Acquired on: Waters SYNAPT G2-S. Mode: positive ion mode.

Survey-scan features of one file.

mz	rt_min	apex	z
762.214	0.12	8.1e2	-
802.243	0.23	5.4e2	-
762.221	0.28	6.6e2	-
613.182	0.34	6.1e2	-
835.240	0.41	7.5e2	-
802.240	0.51	5.8e2	-
180.978	0.57	7.0e2	-
537.166	0.57	6.0e2	-
836.226	0.63	5.1e2	1
551.634	0.64	5.2e2	-
285.151	0.66	6.3e2	-
612.179	0.68	1.6e3	1
388.392	0.68	1.3e3	-
285.333	0.71	1.6e3	-
312.360	0.71	6.0e2	-
423.195	0.73	7.4e2	-
225.109	0.73	5.8e2	-
230.246	0.76	4.2e3	-
226.179	0.76	2.1e3	-
182.189	0.76	2.0e3	-
217.104	0.76	1.9e3	-
258.278	0.76	1.6e3	-
365.155	0.76	1.5e3	-
209.153	0.76	1.3e3	-
277.103	0.76	1.2e3	-
321.129	0.76	1.1e3	-
169.133	0.76	1.1e3	-
305.156	0.76	5.4e2	-
585.287	0.76	5.1e2	-
171.149	0.78	7.3e2	-
262.979	0.80	9.5e2	-
615.399	0.80	5.9e2	-
104.992	0.80	5.9e2	-
338.966	0.81	1.2e3	-
360.956	0.81	7.1e2	-
344.982	0.81	6.2e2	-
420.967	0.81	6.0e2	-
802.243	0.88	5.3e2	-
761.215	1.00	1.7e3	1
281.049	1.00	7.8e2	-
802.241	1.00	7.6e2	-
688.192	1.01	5.5e2	-
779.145	1.03	1.7e3	1
423.197	1.05	5.1e2	-
208.168	1.07	1.4e3	-
536.161	1.07	1.3e3	-
230.246	1.07	7.4e2	1
688.195	1.07	7.0e2	-
782.145	1.07	5.9e2	-
686.196	1.08	3.5e3	-
836.231	1.08	7.2e2	-
799.242	1.11	1.9e3	-
612.178	1.11	1.7e3	-
801.241	1.13	1.3e3	-
800.242	1.16	1.4e3	-
530.524	1.16	5.8e2	-
422.469	1.16	5.5e2	-
514.531	1.18	1.2e4	1
486.500	1.18	7.3e3	1
705.127	1.18	1.5e3	1
835.233	1.18	1.5e3	-
458.469	1.20	1.2e4	1
528.511	1.20	7.4e2	1
240.986	1.20	5.9e2	-
366.407	1.20	5.7e2	-
522.593	1.20	5.6e2	-
570.594	1.21	9.4e2	-
707.125	1.23	9.7e2	-
402.406	1.23	7.3e2	-
537.162	1.23	6.3e2	-
550.624	1.25	2.7e3	1
326.376	1.25	1.3e3	-
388.391	1.27	2.2e3	1
268.298	1.28	5.0e3	1
360.360	1.32	1.9e5	1
240.267	1.33	8.0e3	1
256.963	1.33	2.8e3	1
332.329	1.35	3.0e5	1
159.007	1.35	1.2e3	-
158.012	1.35	7.0e2	-
212.236	1.35	5.6e2	-
112.895	1.40	6.8e2	-
537.163	1.40	6.3e2	-
284.329	1.41	5.8e3	1
687.196	1.47	1.5e3	-
835.221	1.50	7.2e2	-
124.086	1.50	5.7e2	-
415.033	1.55	6.0e2	-
836.233	1.60	6.5e2	-
613.178	1.62	6.9e2	-
800.233	1.68	6.4e2	-
488.506	1.68	5.3e2	-
708.124	1.73	5.0e2	-
111.092	1.82	5.5e2	-
836.238	1.84	5.6e2	-
341.016	1.87	5.0e2	-
762.213	1.89	8.6e2	-
610.179	1.92	3.5e3	-
836.229	1.92	6.8e2	1
780.137	1.93	7.5e2	-
611.180	1.97	2.0e3	-
537.160	2.02	7.0e2	-
240.985	2.11	5.0e2	-
801.235	2.14	1.0e3	-
538.160	2.19	5.1e2	-
355.067	2.22	9.7e2	-
782.143	2.24	5.5e2	-
705.118	2.27	5.4e2	-
705.128	2.39	1.2e3	-
762.218	2.41	7.7e2	-
516.536	2.45	6.4e2	-
515.534	2.51	2.8e3	-
613.183	2.59	5.2e2	-
802.239	2.76	5.4e2	-
706.123	2.77	7.3e2	-
687.207	2.77	5.8e2	-
801.248	2.84	8.2e2	-
780.140	2.84	5.4e2	-
800.250	2.89	8.4e2	-
835.232	2.91	1.4e3	-
612.170	2.93	5.4e2	-
836.219	3.06	5.0e2	-
611.174	3.11	6.1e2	-
781.131	3.15	5.7e2	-
782.142	3.20	7.3e2	-
762.213	3.23	8.4e2	-
708.124	3.23	5.3e2	-
516.539	3.31	5.2e2	-
785.224	3.40	5.9e2	1
615.399	3.40	5.1e2	-
706.128	3.50	7.3e2	-
783.146	3.55	5.2e2	-
104.992	3.56	5.8e2	-
439.170	3.62	8.4e2	-
781.144	3.63	1.6e3	-
344.982	3.65	5.2e2	-
436.940	3.70	5.0e2	-
269.302	3.74	5.5e2	-
706.129	3.77	5.1e2	-
240.986	3.77	5.1e2	-
780.146	3.80	1.6e3	-
360.956	3.82	9.5e2	-
779.144	3.87	2.1e3	-
262.979	3.87	7.4e2	-
783.139	3.92	5.2e2	-
338.965	3.95	9.6e2	-
376.929	3.97	5.1e2	-
269.303	4.04	5.7e2	-
124.086	4.07	6.1e2	-
144.102	4.14	1.1e3	1
169.132	4.15	5.1e2	-
125.108	4.17	7.2e2	-
832.234	4.19	5.4e3	1
297.143	4.19	1.4e3	1
182.189	4.19	1.2e3	-
184.144	4.19	8.0e2	-
118.086	4.19	7.0e2	-
281.049	4.19	6.9e2	-
341.015	4.19	5.1e2	-
758.216	4.20	8.1e3	1
355.068	4.20	9.9e2	1
536.161	4.20	7.9e2	-
423.196	4.20	7.8e2	1
186.072	4.20	6.9e2	-
685.199	4.22	4.9e3	-
686.196	4.22	3.7e3	1
415.034	4.22	6.5e2	1
684.198	4.24	6.7e3	-
129.102	4.24	4.2e3	-
611.179	4.24	1.9e3	1
111.091	4.26	6.7e3	-
170.128	4.26	6.3e3	1
610.180	4.26	2.8e3	-
252.169	4.26	1.1e3	-
762.209	4.26	9.8e2	-
799.240	4.31	2.5e3	1
802.230	4.34	5.1e2	-
785.226	4.35	1.3e3	1
615.399	4.42	6.2e2	-
687.202	4.47	6.4e2	-
779.145	4.66	1.2e3	-
376.929	4.69	1.5e3	1
294.928	4.69	1.1e3	-
176.874	4.69	9.4e2	-
136.939	4.69	9.2e2	-
392.904	4.69	6.7e2	-
278.953	4.69	6.6e2	-
705.120	4.69	6.3e2	1
439.170	4.69	5.9e2	1
781.143	4.71	9.4e2	1
780.144	4.71	8.5e2	-
180.977	4.87	5.2e2	-
256.963	4.89	3.2e3	-
344.982	4.99	1.5e3	-
360.956	5.01	2.0e3	-
761.205	5.01	6.1e2	-
104.992	5.03	1.3e3	-
779.153	5.04	5.6e2	-
436.941	5.06	5.6e2	-
140.001	5.08	1.9e3	-
